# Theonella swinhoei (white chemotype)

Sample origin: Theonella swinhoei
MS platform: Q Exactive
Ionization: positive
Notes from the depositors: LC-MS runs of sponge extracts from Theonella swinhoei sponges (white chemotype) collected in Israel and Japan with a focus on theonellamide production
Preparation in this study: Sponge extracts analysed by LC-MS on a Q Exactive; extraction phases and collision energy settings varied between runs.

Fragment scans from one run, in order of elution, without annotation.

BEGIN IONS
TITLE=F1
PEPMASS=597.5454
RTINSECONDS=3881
55.0551 83
57.0343 144
57.0707 962
59.0499 275
67.0550 235
69.0706 248
71.0863 999
72.0896 55
73.0475 94
81.0704 455
83.0861 368
85.1017 678
87.0445 63
89.0603 128
91.0580 71
95.0860 705
96.0895 55
97.1017 278
99.1172 54
109.1015 386
111.1172 91
117.0912 52
123.1169 160
137.1325 60
299.0611 83
313.2733 213
314.2771 49
341.3046 161
END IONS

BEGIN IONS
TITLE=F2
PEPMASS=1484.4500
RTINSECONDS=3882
400.0061 16
400.9845 255
401.9837 86
402.9789 27
413.0587 20
415.0358 999
416.0366 268
417.0337 126
418.9940 469
419.3134 24
419.9951 154
420.9908 72
429.0880 956
430.0885 304
431.0856 117
447.3449 27
460.9525 48
475.0029 76
476.0007 20
489.0568 14
503.1069 25
579.5295 19
763.9771 16
810.0635 18
966.7459 16
1058.8867 17
1384.1598 18
END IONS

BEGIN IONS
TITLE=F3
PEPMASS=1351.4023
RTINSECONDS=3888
149.0447 236
167.0553 701
168.0553 92
221.0840 111
223.0632 72
225.0427 707
226.0429 133
227.0216 100
239.0947 779
240.0955 165
241.0921 78
268.9773 75
281.0501 66
285.0090 533
286.0093 141
287.0070 74
299.0612 999
300.0617 270
301.0591 148
342.9957 82
344.9750 207
345.9758 68
355.0692 206
356.0698 75
359.0279 559
360.0284 196
361.0258 99
418.9943 92
END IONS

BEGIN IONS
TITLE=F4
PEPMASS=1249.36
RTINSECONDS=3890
91.0579 404
149.0447 320
167.0553 759
168.0553 112
221.0840 134
223.0633 139
225.0426 719
226.0429 186
227.0214 110
227.0406 103
239.0947 763
240.0953 200
241.0918 118
281.0500 77
285.0090 523
286.0094 175
287.0068 124
299.0613 999
300.0617 355
301.0590 233
344.9749 206
345.9759 78
355.0694 149
356.0699 76
359.0279 613
360.0283 269
361.0259 201
418.9941 83
END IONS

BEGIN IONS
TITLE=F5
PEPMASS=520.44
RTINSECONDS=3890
149.0238 17
149.0448 216
150.0454 25
151.0415 16
167.0553 150
168.0553 18
177.1120 93
221.0844 18
223.0634 83
225.0428 128
226.0439 22
227.0223 16
239.0942 75
281.0505 103
282.0515 26
283.0266 48
284.0300 16
299.0614 999
300.0619 301
301.0591 172
302.0584 30
344.9760 240
345.9760 73
346.9738 62
359.0284 96
360.0298 46
361.0255 24
415.0372 53
END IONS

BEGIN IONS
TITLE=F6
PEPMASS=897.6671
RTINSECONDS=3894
133.0858 119
149.0233 88
149.0448 86
157.1222 572
159.1376 111
167.0556 129
175.1328 999
176.1365 103
223.0630 136
225.0426 307
227.1999 96
233.1744 403
239.0949 116
283.2622 97
285.0092 358
286.0092 83
299.0613 326
300.0614 93
355.0693 217
356.0692 98
359.0276 290
360.0276 112
505.3323 97
563.3763 97
621.4158 165
679.4578 135
737.4949 127
795.5443 114
END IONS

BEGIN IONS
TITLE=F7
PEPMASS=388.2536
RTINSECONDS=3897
57.0707 13
71.0862 20
73.0475 119
87.0446 47
89.0602 999
90.0636 47
91.0580 88
98.9847 13
101.0600 29
111.0443 45
129.0547 78
133.0860 367
134.0893 28
147.0650 14
149.0450 14
167.0554 32
177.1120 43
223.0634 41
225.0426 105
226.0432 16
227.0216 17
268.9772 12
285.0092 94
286.0096 28
287.0067 14
299.0610 62
300.0624 20
355.0683 16
END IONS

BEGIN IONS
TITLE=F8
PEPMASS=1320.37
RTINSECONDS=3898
91.0579 187
149.0448 362
167.0554 643
168.0554 59
221.0841 165
223.0633 99
225.0427 704
226.0431 120
227.0218 110
239.0947 780
240.0954 144
268.9776 81
281.0506 89
283.0295 78
285.0092 531
286.0095 122
299.0613 999
300.0619 234
301.0593 97
324.9864 56
342.9959 78
344.9756 235
345.9758 65
355.0696 199
359.0280 576
360.0282 146
361.0254 73
418.9947 95
END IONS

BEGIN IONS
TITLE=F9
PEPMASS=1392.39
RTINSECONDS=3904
399.0026 18
400.9836 326
401.9835 38
402.9611 26
414.9803 35
415.0363 999
416.0368 156
417.0348 41
418.9946 778
419.9943 172
429.0883 896
430.0916 153
431.0848 82
433.0432 19
447.3424 20
460.9502 88
461.9465 21
475.0047 160
476.0021 26
478.9599 39
489.0564 37
503.1043 43
519.3775 19
534.9670 81
653.7536 18
691.4264 34
692.4304 39
817.7852 19
END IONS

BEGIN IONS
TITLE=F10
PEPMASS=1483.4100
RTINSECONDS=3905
132.1021 56
149.0448 233
150.1124 277
167.0553 713
168.0553 63
221.0839 110
223.0634 220
225.0427 896
226.0430 145
227.0217 153
239.0947 836
240.0954 145
241.0920 56
268.9775 75
281.0498 58
283.0291 86
285.0091 496
286.0094 104
299.0612 999
300.0617 212
301.0589 84
342.9956 77
344.9753 210
355.0693 162
359.0279 538
360.0282 143
361.0262 60
418.9950 100
END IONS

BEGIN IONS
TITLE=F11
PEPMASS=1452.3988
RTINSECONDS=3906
116.1436 153
118.0867 41
149.0447 216
167.0553 418
177.0397 51
221.0844 118
223.0634 501
224.0640 68
225.0426 999
226.0429 112
227.0215 166
239.0946 522
240.0942 52
266.9981 45
268.9771 58
281.0502 84
283.0290 70
285.0090 358
299.0612 741
300.0626 99
324.9854 38
341.0170 38
342.9962 60
344.9755 138
355.0695 158
359.0279 381
360.0282 67
418.9950 80
END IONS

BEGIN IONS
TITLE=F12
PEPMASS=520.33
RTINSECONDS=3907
149.0235 55
149.0448 181
150.0447 18
167.0556 179
175.0966 79
177.1119 443
178.1153 55
221.1385 24
223.0634 110
225.0421 121
227.0220 23
239.0947 65
281.0504 110
283.0302 54
283.1747 22
299.0613 999
300.0620 318
301.0594 153
302.0612 20
336.8386 51
344.9763 193
345.9749 50
346.9706 24
355.0699 59
359.0278 126
360.0307 25
415.0360 51
503.3066 24
END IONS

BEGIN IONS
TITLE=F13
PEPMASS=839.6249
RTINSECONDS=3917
116.0792 58
117.0912 999
118.0945 81
133.0860 73
149.0232 183
157.1222 310
159.1379 68
167.0556 61
175.1328 574
223.0632 196
225.0424 216
226.0435 68
227.2002 430
233.1743 209
239.0942 58
283.2623 60
285.0097 100
299.0613 147
355.0679 70
359.0274 137
389.2496 62
447.2899 72
505.3332 84
563.3774 85
621.4160 82
679.4575 86
737.5043 70
795.5456 76
END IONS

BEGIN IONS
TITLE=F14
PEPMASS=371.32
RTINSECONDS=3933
111.0443 59
129.0547 90
130.1591 19
133.0860 33
147.0652 13
149.0448 23
167.0555 31
266.9983 36
268.9774 120
269.9785 29
270.9762 19
283.1747 11
285.0093 999
286.0095 258
287.0068 165
299.0612 76
300.0614 26
301.0595 15
303.0203 22
339.0391 12
343.0787 12
355.0695 211
356.0699 72
357.0676 54
END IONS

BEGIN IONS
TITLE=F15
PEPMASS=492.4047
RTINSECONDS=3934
57.0707 42
58.0659 15
59.0500 30
60.0452 72
60.0816 32
69.0706 11
71.0863 43
74.0607 12
76.0764 20
87.0447 17
87.0810 29
88.1126 17
89.0603 50
102.0920 109
102.1281 999
103.1313 63
104.0710 10
104.1073 22
116.1437 24
121.0650 16
130.1592 148
131.1626 16
133.0860 20
149.0233 215
167.0338 21
END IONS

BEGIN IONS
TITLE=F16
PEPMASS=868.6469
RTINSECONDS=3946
130.1592 97
149.0233 937
157.1223 501
159.1378 116
167.0340 164
167.0551 80
175.1329 999
176.1362 108
225.0424 75
227.2004 366
233.1746 377
255.2320 149
285.0109 84
291.2163 69
299.0616 168
309.2258 67
344.9751 63
359.0278 124
367.2698 69
389.2510 76
447.2928 106
505.3311 96
563.3760 112
621.4167 111
679.4610 137
737.5040 157
795.5389 113
853.5842 89
END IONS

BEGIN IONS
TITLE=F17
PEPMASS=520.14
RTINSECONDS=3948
149.0448 206
150.0451 24
167.0554 131
168.0554 17
177.1120 39
221.0840 19
223.0634 101
224.0646 16
225.0426 129
226.0433 23
227.0217 24
239.0947 70
240.0966 19
281.0503 101
282.0502 25
283.0271 49
299.0614 999
300.0619 298
301.0592 171
302.0590 22
344.9760 250
345.9763 82
346.9735 55
359.0281 110
360.0281 42
361.0252 27
415.0349 35
416.0341 19
END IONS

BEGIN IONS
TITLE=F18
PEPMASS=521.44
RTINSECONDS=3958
149.0448 206
150.0456 26
167.0553 160
168.0554 26
177.1120 76
223.0634 166
224.0645 28
225.0425 187
226.0429 39
227.0210 32
239.0946 59
281.0499 100
282.0509 41
283.0256 47
299.0614 999
300.0619 358
301.0588 245
302.0583 46
344.9759 221
345.9764 82
346.9731 82
355.0694 26
359.0281 111
360.0281 50
361.0257 33
415.0368 41
416.0377 27
417.0336 24
END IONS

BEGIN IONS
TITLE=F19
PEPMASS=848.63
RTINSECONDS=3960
233.1744 574
239.0941 142
251.1841 105
281.0501 95
283.2619 124
285.0094 522
286.0086 147
291.2154 118
299.0613 869
300.0612 169
301.0585 89
309.2254 85
344.9754 95
355.0693 999
356.0703 268
357.0665 155
359.0276 857
360.0271 198
361.0251 132
400.9843 83
415.0371 186
418.9956 205
429.0879 109
460.9507 107
475.0026 85
534.9704 112
549.4846 107
577.5162 109
END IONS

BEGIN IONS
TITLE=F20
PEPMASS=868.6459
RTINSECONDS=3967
130.1592 38
149.0232 875
149.0438 38
157.1222 521
159.1378 132
167.0337 139
167.0555 117
173.1173 71
175.1328 999
176.1362 106
225.0422 92
227.2004 354
233.1746 370
255.2314 204
285.0091 147
291.2164 69
299.0613 265
300.0605 71
309.2263 68
344.9758 109
355.0699 127
359.0275 158
361.0250 35
418.9942 111
460.9521 35
534.9688 87
594.9397 36
621.4194 42
END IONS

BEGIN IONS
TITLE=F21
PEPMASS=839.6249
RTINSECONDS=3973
116.0792 52
117.0912 999
118.0948 61
133.0862 24
149.0231 76
157.1222 323
158.1254 21
159.1375 79
175.1328 626
176.1362 52
199.1689 25
215.1641 19
227.2003 541
228.2037 55
233.1740 233
234.1775 48
251.1846 19
255.2320 51
291.2159 27
299.0585 39
309.2274 23
355.0692 22
359.0272 26
367.2672 50
418.9943 24
425.3094 24
460.9533 18
534.9708 44
END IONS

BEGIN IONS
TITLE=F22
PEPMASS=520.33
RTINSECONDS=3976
149.0448 228
167.0554 135
177.1121 78
221.0845 22
223.0634 114
225.0426 149
226.0432 21
227.0221 30
239.0948 64
240.0962 24
281.0502 111
282.0517 33
283.0269 48
285.0098 21
299.0612 999
300.0618 324
301.0587 178
302.0592 25
336.8384 32
344.9757 256
345.9757 91
346.9741 59
355.0687 31
359.0279 124
360.0287 49
361.0258 33
415.0365 34
416.0380 26
END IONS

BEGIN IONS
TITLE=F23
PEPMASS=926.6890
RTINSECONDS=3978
157.1222 552
159.1379 105
167.0552 93
175.1328 999
176.1362 105
225.0426 98
227.2003 243
233.1743 348
234.1777 63
251.1847 76
285.0085 165
287.0058 72
291.2157 82
299.0608 234
300.0623 108
301.0599 78
309.2263 82
355.0691 179
356.0691 105
359.0269 199
360.0279 73
361.0252 73
367.2681 72
418.9944 95
447.2911 60
679.4589 72
737.5007 88
795.5435 73
END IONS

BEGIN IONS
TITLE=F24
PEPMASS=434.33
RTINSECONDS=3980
129.0548 49
130.1591 139
131.0707 25
133.0860 794
134.0892 71
144.1745 62
147.0651 12
149.0233 999
150.0267 89
167.0337 108
175.0963 11
177.1121 198
178.1157 31
195.1227 10
221.1384 22
280.8127 10
285.0089 15
299.0616 24
308.8075 50
320.8058 12
344.9759 26
345.9791 10
355.0677 13
371.2278 11
415.2538 25
END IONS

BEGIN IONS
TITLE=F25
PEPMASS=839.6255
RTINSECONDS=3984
116.0793 55
117.0912 999
118.0947 65
130.1591 42
133.0860 47
149.0235 62
157.1223 310
158.1257 36
159.1381 72
173.1174 42
175.1328 657
176.1365 72
215.1644 33
227.2003 400
228.2041 39
233.1743 218
255.2313 48
283.2631 35
291.2154 52
299.0611 38
367.2688 40
447.2927 47
505.3323 33
563.3755 52
621.4188 47
679.4566 62
737.4987 64
795.5411 42
END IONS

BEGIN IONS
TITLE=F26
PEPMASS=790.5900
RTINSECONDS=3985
223.0628 157
225.0427 216
227.2007 562
233.1745 999
234.1763 68
239.0948 88
283.2629 192
285.0085 331
291.2158 156
299.0609 530
300.0628 90
301.0591 78
309.2262 78
309.2780 190
344.9766 195
355.0698 461
356.0686 207
357.0699 118
359.0280 459
360.0286 97
361.0244 87
367.2690 73
415.0326 177
418.9951 185
475.0005 168
563.3747 73
737.5045 145
788.0409 79
END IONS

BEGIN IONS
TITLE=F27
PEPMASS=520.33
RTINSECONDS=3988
149.0235 28
149.0449 180
150.0467 13
167.0554 139
168.0552 13
177.1122 101
223.0636 116
224.0643 13
225.0426 179
226.0435 33
227.0218 35
239.0950 77
281.0504 119
282.0512 31
283.0273 46
285.0097 31
299.0614 999
300.0619 274
301.0592 168
344.9757 235
345.9762 73
346.9753 58
355.0692 41
359.0281 116
360.0275 42
361.0263 26
415.0346 44
417.0335 14
END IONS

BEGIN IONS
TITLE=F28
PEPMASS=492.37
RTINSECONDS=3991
149.0233 999
150.0263 12
167.0338 162
177.1117 13
280.8133 29
296.8066 15
297.8154 17
299.0615 13
306.8128 17
308.8079 138
309.8094 30
326.8174 26
351.8619 13
359.0295 24
END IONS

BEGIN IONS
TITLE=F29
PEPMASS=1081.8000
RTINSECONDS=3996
299.0616 999
300.0621 249
301.0607 73
341.0162 61
344.9766 251
355.0698 832
356.0686 196
357.0698 62
359.0281 848
360.0284 246
361.0251 74
400.9820 70
415.0367 234
417.0331 69
418.9932 306
419.9950 134
420.9911 55
429.0871 143
460.9512 205
461.9492 61
475.0038 143
534.9711 111
535.9676 68
594.9385 57
596.9418 55
649.5135 62
668.9586 67
911.6297 75
END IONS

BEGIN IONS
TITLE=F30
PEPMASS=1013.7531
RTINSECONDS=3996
149.0446 103
157.1223 423
159.1379 89
167.0555 175
175.1329 891
176.1360 92
177.1637 404
189.1637 191
225.0424 160
233.1744 354
239.0948 125
259.2418 472
261.2571 85
285.0089 173
299.0612 315
344.9741 157
355.0699 174
359.0279 264
363.2887 88
418.9940 192
419.9933 109
460.9500 109
534.9699 145
647.5009 180
648.5027 100
649.5182 999
650.5214 466
651.5288 127
END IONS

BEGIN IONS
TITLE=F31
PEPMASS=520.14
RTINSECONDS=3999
149.0237 122
149.0448 208
167.0552 143
175.0962 61
175.1329 23
177.1121 397
178.1156 23
221.1371 25
223.0636 153
225.0423 196
227.0213 31
239.0945 94
281.0508 123
282.0504 21
283.0298 36
285.0087 55
299.0612 999
300.0613 302
301.0586 173
344.9757 220
345.9765 90
346.9727 29
355.0681 71
356.0726 22
359.0285 212
360.0285 30
415.0350 32
426.7966 94
END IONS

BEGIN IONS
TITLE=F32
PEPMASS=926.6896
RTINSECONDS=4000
149.0447 109
157.1223 565
159.1377 145
167.0553 107
175.1328 999
176.1364 66
225.0424 158
227.1998 143
233.1743 419
285.0110 227
299.0612 283
300.0614 117
344.9763 67
355.0691 157
356.0692 68
359.0279 301
360.0278 131
389.2498 125
418.9937 124
447.2914 125
505.3333 155
563.3776 294
621.4171 211
679.4572 269
737.5034 293
795.5395 290
853.5905 262
911.6327 181
END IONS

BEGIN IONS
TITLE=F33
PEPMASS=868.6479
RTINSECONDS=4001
149.0234 999
149.0435 33
157.1224 280
159.1378 79
167.0337 180
175.1328 532
176.1361 84
225.0430 43
227.2003 195
233.1742 242
251.1852 42
255.2308 158
285.0079 38
291.2161 42
299.0616 95
309.2257 44
344.9765 36
355.0691 41
359.0272 79
367.2684 32
418.9950 35
447.2939 40
505.3351 41
563.3746 37
621.4200 79
737.4996 94
795.5402 83
853.5814 42
END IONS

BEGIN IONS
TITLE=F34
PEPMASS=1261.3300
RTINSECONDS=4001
221.0842 198
225.0427 594
226.0430 118
227.0215 128
239.0947 563
240.0952 121
241.0917 59
266.9983 70
268.9773 141
281.0504 114
283.0289 112
285.0091 773
286.0092 203
287.0066 121
299.0613 999
300.0616 278
301.0587 156
341.0164 68
342.9955 103
344.9750 195
345.9755 59
355.0696 387
356.0700 133
357.0679 78
359.0278 758
360.0280 248
361.0255 156
418.9945 104
END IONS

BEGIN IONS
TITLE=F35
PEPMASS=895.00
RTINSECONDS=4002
223.0629 237
225.0426 485
226.0423 153
227.2004 274
233.1744 431
239.0945 375
255.2316 210
281.0505 129
283.2622 250
285.0091 752
286.0103 218
287.0065 219
299.0613 999
300.0621 394
301.0587 275
344.9747 372
355.0694 812
356.0703 323
357.0680 288
359.0278 952
360.0280 474
361.0257 528
362.0256 191
415.0356 251
418.9950 421
419.9946 159
534.9703 231
535.9693 131
END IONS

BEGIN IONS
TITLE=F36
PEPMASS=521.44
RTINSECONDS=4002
149.0236 71
149.0449 249
167.0555 151
177.1119 321
221.1366 34
223.0638 165
225.0424 296
226.0424 33
227.0207 34
239.0954 40
281.0513 139
282.0524 25
283.0277 24
285.0089 44
299.0614 999
300.0616 411
301.0594 219
302.0598 29
344.9744 230
345.9750 90
346.9733 74
355.0690 118
359.0282 211
360.0282 39
407.8201 31
415.0382 29
425.8265 69
426.7964 36
END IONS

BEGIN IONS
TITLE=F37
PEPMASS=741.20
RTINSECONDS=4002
221.0842 69
223.0634 51
225.0428 170
227.2004 83
233.1746 59
239.0947 187
240.0954 33
268.9780 34
281.0504 118
283.0273 33
285.0092 244
299.0614 999
300.0618 237
301.0592 90
341.0171 47
342.9958 44
344.9759 233
345.9767 65
355.0695 265
356.0700 41
359.0280 548
360.0285 150
361.0257 69
415.0365 101
416.0371 38
418.9949 45
738.5053 124
739.5076 103
END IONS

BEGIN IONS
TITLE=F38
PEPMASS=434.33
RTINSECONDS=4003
129.0549 34
130.1593 68
131.0710 14
133.0860 401
134.0897 37
149.0233 999
150.0264 87
167.0338 109
177.1121 104
210.9500 12
287.0094 12
299.0609 13
344.9778 31
345.9763 18
346.9710 11
355.0654 15
356.0690 10
415.0327 12
418.9944 16
END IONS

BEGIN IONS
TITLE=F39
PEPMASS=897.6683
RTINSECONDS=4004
133.0860 78
149.0232 267
157.1222 460
159.1382 103
167.0550 138
175.1328 999
176.1362 91
225.0424 147
227.2000 141
233.1745 341
239.0942 93
255.2315 109
283.2623 116
285.0089 215
291.2147 79
299.0612 258
355.0700 185
359.0281 271
360.0291 73
361.0263 74
418.9954 79
447.2912 91
563.3788 68
621.4157 105
679.4600 104
737.4999 107
795.5417 137
853.5814 102
END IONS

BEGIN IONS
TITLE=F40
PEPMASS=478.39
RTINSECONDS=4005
133.0860 213
134.0895 21
149.0233 999
167.0338 144
177.1121 63
223.0637 13
225.0424 10
227.2003 10
285.0087 12
299.0614 31
355.0700 20
END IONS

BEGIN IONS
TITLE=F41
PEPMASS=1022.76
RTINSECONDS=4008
281.0508 180
285.0084 367
291.2158 292
299.0615 999
300.0617 178
309.2264 166
344.9747 293
355.0697 830
356.0685 195
359.0273 743
360.0265 201
400.9829 102
415.0370 321
418.9931 405
460.9520 228
475.0058 136
505.3350 89
534.9695 281
535.9691 81
536.9661 93
621.4210 87
668.9561 88
737.5001 215
795.5435 181
853.5867 78
911.6255 182
969.6638 207
1020.2042 188
END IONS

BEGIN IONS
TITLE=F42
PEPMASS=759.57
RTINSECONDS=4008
157.1223 357
167.0554 281
175.1328 826
184.0734 123
223.0631 190
225.0429 302
227.2003 926
228.2034 115
233.1744 418
239.0951 193
285.0090 644
286.0087 211
287.0060 106
291.2155 105
299.0611 999
300.0624 282
301.0598 127
344.9749 240
355.0690 643
356.0695 271
357.0661 118
359.0280 825
360.0283 337
361.0259 198
415.0346 140
418.9938 230
757.5236 334
758.0192 235
END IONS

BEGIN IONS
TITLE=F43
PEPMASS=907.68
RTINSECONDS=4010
268.9772 144
281.0502 112
283.0277 60
285.0091 644
286.0097 182
287.0062 162
291.2155 101
299.0610 750
300.0628 257
301.0590 107
341.0162 110
344.9762 190
345.9762 74
355.0693 901
356.0703 366
357.0672 264
359.0282 999
360.0284 337
361.0255 231
400.9815 129
415.0351 186
416.0351 70
418.9948 215
429.0874 108
460.9522 115
474.9991 82
534.9703 168
535.9706 67
END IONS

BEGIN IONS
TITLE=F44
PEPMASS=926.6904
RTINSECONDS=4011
149.0448 159
157.1222 571
159.1377 113
167.0554 193
175.1327 999
223.0632 115
225.0427 236
227.2011 176
233.1745 430
239.0948 144
285.0086 363
286.0096 116
299.0612 584
300.0625 181
301.0582 121
344.9752 215
355.0693 324
356.0691 125
357.0665 137
359.0281 446
360.0274 163
361.0257 142
418.9932 162
679.4584 131
737.5003 134
795.5423 115
853.5826 169
911.6304 116
END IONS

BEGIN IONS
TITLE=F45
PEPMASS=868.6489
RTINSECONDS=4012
149.0233 690
157.1221 469
158.1255 27
159.1380 90
167.0339 153
173.1171 31
175.1329 999
176.1361 83
227.2001 163
233.1746 329
251.1846 34
255.2322 128
291.2156 59
299.0600 83
309.2270 73
344.9754 29
367.2668 29
389.2477 33
425.3113 30
447.2920 66
505.3340 70
534.9742 56
563.3762 97
621.4172 108
679.4604 90
737.5012 79
795.5443 83
853.5836 82
END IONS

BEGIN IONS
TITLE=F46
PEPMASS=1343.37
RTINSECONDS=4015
221.0845 385
222.0852 88
225.0429 857
226.0427 180
227.0215 157
227.0400 75
239.0948 757
240.0948 181
241.0913 93
268.9772 88
281.0506 133
283.0284 87
285.0093 557
286.0090 141
287.0064 85
299.0616 999
300.0609 284
301.0582 167
341.0166 70
342.9944 53
344.9753 139
355.0697 317
356.0702 109
357.0678 68
359.0276 553
360.0278 186
361.0252 123
418.9944 65
END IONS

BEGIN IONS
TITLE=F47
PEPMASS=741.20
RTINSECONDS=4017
221.0841 70
223.0632 51
225.0426 160
227.0218 31
227.2004 64
233.1744 54
239.0947 183
240.0950 32
281.0502 101
283.0279 34
285.0092 242
299.0613 999
300.0618 215
301.0592 92
341.0175 51
342.9956 41
344.9758 215
345.9762 61
355.0695 263
356.0698 38
359.0278 542
360.0284 139
361.0258 66
415.0363 108
416.0369 38
418.9937 37
738.5043 40
739.5113 35
END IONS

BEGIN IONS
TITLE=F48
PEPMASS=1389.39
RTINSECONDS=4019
221.0843 315
222.0850 66
225.0428 795
226.0431 164
227.0219 180
227.0410 82
239.0948 717
240.0955 152
241.0918 90
266.9986 64
268.9774 102
281.0504 105
283.0287 108
285.0090 509
286.0094 125
287.0071 79
299.0615 999
300.0618 282
301.0590 169
342.9956 66
344.9752 165
355.0697 339
356.0703 115
357.0680 71
359.0280 568
360.0283 193
361.0256 128
418.9947 130
END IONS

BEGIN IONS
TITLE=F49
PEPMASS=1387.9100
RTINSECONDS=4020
221.0844 394
222.0851 77
225.0428 915
226.0430 176
227.0217 193
227.0406 73
239.0947 831
240.0953 173
241.0918 87
266.9985 64
268.9773 92
281.0505 115
283.0287 100
285.0090 451
286.0093 106
287.0067 65
299.0614 999
300.0615 260
301.0588 143
342.9951 52
344.9752 130
355.0696 286
356.0703 92
357.0681 55
359.0279 497
360.0282 154
361.0258 93
418.9945 85
END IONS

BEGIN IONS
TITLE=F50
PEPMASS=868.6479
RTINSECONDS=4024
149.0233 863
157.1223 502
158.1258 43
159.1378 105
167.0339 155
167.0554 75
173.1174 60
175.1328 999
176.1360 124
215.1639 43
225.0431 73
227.2003 223
233.1745 358
234.1770 45
251.1850 46
255.2320 156
285.0096 75
291.2164 56
299.0615 119
309.2276 62
344.9753 59
355.0687 70
359.0295 91
367.2676 46
418.9934 61
534.9714 66
737.5016 44
853.5871 42
END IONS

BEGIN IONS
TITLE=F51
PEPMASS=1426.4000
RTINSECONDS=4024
221.0843 374
222.0850 84
225.0427 817
226.0429 175
227.0217 180
227.0405 82
239.0946 705
240.0952 161
241.0917 85
266.9984 65
268.9770 96
281.0504 131
283.0284 103
285.0089 493
286.0091 127
287.0067 82
299.0613 999
300.0615 288
301.0587 181
342.9950 62
344.9749 157
355.0695 340
356.0701 112
357.0677 69
359.0277 574
360.0280 197
361.0254 135
418.9942 120
END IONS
